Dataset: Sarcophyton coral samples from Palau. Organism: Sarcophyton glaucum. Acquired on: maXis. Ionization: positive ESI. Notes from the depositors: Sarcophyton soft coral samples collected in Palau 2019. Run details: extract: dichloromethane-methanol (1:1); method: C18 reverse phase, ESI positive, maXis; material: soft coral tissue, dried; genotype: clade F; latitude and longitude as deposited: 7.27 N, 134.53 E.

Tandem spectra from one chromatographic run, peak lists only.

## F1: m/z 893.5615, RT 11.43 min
over 50%: 539.239. 15 to 50%: 540.243 / 615.257 / 893.557. up to 15%: 538.224 / 541.243 / 583.233 / 584.234 / 614.252 / 616.260.

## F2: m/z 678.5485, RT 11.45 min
over 50%: 678.547. 15 to 50%: 331.250 / 422.300 / 614.547. up to 15%: 332.256 / 358.299 / 423.304 / 615.553 / 675.590 / 676.595.

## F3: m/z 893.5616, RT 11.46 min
over 50%: 539.239. 15 to 50%: 540.241 / 615.258 / 893.559. up to 15%: 538.232 / 541.245 / 583.230 / 614.252 / 616.258 / 617.261.

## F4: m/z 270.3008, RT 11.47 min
over 50%: 270.300. 15 to 50%: 186.201. up to 15%: 83.050 / 102.098 / 158.087 / 184.180 / 226.234 / 227.239 / 230.126.

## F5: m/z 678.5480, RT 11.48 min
over 50%: 678.548. 15 to 50%: 358.299 / 422.301 / 614.548. up to 15%: 331.251 / 359.302 / 423.304 / 424.303 / 615.552 / 675.595.

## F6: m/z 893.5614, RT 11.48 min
over 50%: 539.239. 15 to 50%: 540.244 / 615.258 / 893.563. up to 15%: 541.247 / 570.267 / 583.233 / 614.248 / 616.261 / 617.264.

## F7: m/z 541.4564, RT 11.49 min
over 50%: 541.457. up to 15%: 137.070 / 158.941 / 264.255 / 300.313 / 301.325 / 499.282 / 538.253 / 539.279 / 539.309.

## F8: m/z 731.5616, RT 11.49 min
over 50%: 349.188 / 731.563. 15 to 50%: 350.193. up to 15%: 147.090 / 161.109 / 381.342 / 383.357 / 384.364 / 428.366 / 729.598.

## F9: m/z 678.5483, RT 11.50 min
over 50%: 678.547. 15 to 50%: 358.298 / 422.300 / 614.548. up to 15%: 331.250 / 359.303 / 360.311 / 423.303 / 615.551 / 616.558.

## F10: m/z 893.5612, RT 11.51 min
over 50%: 539.239. 15 to 50%: 540.243 / 615.259 / 893.561. up to 15%: 541.245 / 570.258 / 583.230 / 614.251 / 616.261 / 617.268.

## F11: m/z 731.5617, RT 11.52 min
over 50%: 349.188 / 731.560. 15 to 50%: 350.191 / 383.357. up to 15%: 135.090 / 147.090 / 665.521 / 666.518 / 728.599 / 729.610.

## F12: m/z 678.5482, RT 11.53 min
over 50%: 678.548. 15 to 50%: 422.299 / 614.549. up to 15%: 331.250 / 358.299 / 359.302 / 360.312 / 423.302 / 424.300 / 615.555.

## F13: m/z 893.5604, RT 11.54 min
over 50%: 539.239. 15 to 50%: 540.242 / 615.257 / 893.559. up to 15%: 541.247 / 570.265 / 583.225 / 614.257 / 616.260 / 617.264.

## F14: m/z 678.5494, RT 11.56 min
over 50%: 678.548. 15 to 50%: 358.298 / 422.301 / 614.549. up to 15%: 331.252 / 359.301 / 423.302 / 424.304 / 615.552 / 616.560.

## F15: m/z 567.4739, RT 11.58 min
over 50%: 311.221 / 567.475. 15 to 50%: 312.225 / 564.636 / 565.457 / 565.614. up to 15%: 264.249 / 299.294 / 565.254 / 565.344.

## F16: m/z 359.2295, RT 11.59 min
over 50%: 359.227. 15 to 50%: 357.194. up to 15%: 143.060 / 299.149.

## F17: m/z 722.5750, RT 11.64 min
over 50%: 722.576. 15 to 50%: 438.295 / 658.575. up to 15%: 374.297 / 375.298 / 439.300 / 659.584 / 685.443 / 719.569 / 720.571.

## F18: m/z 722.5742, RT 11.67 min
over 50%: 722.574. 15 to 50%: 438.296 / 658.572. up to 15%: 374.294 / 439.298 / 659.580 / 685.436 / 686.432 / 719.568 / 720.553.

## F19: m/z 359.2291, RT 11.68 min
over 50%: 359.229. 15 to 50%: 357.194. up to 15%: 122.008 / 133.078 / 300.144 / 300.310 / 301.319 / 341.166 / 357.139.

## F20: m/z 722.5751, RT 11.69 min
over 50%: 722.574. 15 to 50%: 438.296 / 658.579. up to 15%: 374.295 / 439.299 / 659.578 / 685.441 / 719.559 / 720.562 / 720.603.

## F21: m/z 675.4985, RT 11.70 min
over 50%: 293.123 / 675.497. up to 15%: 294.125 / 331.255 / 358.301 / 422.298 / 423.302 / 614.548 / 615.574 / 673.524.

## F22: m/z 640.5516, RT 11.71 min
over 50%: 640.549. 15 to 50%: 84.994 / 297.194 / 638.538. up to 15%: 95.052 / 163.050 / 195.153 / 295.181 / 624.529 / 625.550.

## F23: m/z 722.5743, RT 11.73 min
over 50%: 722.575. 15 to 50%: 438.295 / 658.578. up to 15%: 132.075 / 374.292 / 439.295 / 659.579 / 685.438 / 720.528 / 720.637.

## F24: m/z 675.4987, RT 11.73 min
over 50%: 293.125 / 675.498. 15 to 50%: 422.295 / 672.552. up to 15%: 149.104 / 294.125 / 358.299 / 614.553 / 615.458 / 673.591.

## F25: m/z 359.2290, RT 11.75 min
over 50%: 359.228. 15 to 50%: 357.195. up to 15%: 104.939 / 357.150.

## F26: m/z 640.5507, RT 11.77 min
over 50%: 638.538 / 640.550. 15 to 50%: 84.994 / 297.192. up to 15%: 195.153 / 295.178 / 296.184 / 356.342 / 357.216 / 624.531.

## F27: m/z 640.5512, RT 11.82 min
over 50%: 640.551. 15 to 50%: 297.193 / 638.536. up to 15%: 84.994 / 295.182 / 298.198 / 625.525 / 637.457 / 637.530 / 638.626.

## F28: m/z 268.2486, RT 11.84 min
over 50%: 186.200 / 226.235. 15 to 50%: 97.067 / 227.237. up to 15%: 83.051 / 102.094 / 184.177.

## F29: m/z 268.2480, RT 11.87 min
over 50%: 186.200 / 226.233. 15 to 50%: 83.050 / 268.246. up to 15%: 102.095 / 112.083 / 114.097 / 137.103 / 151.125 / 227.238.

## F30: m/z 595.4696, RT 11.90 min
over 50%: 595.469. 15 to 50%: 592.672 / 593.492 / 593.676. up to 15%: 311.184 / 312.309 / 339.214 / 356.380 / 535.443 / 593.310.
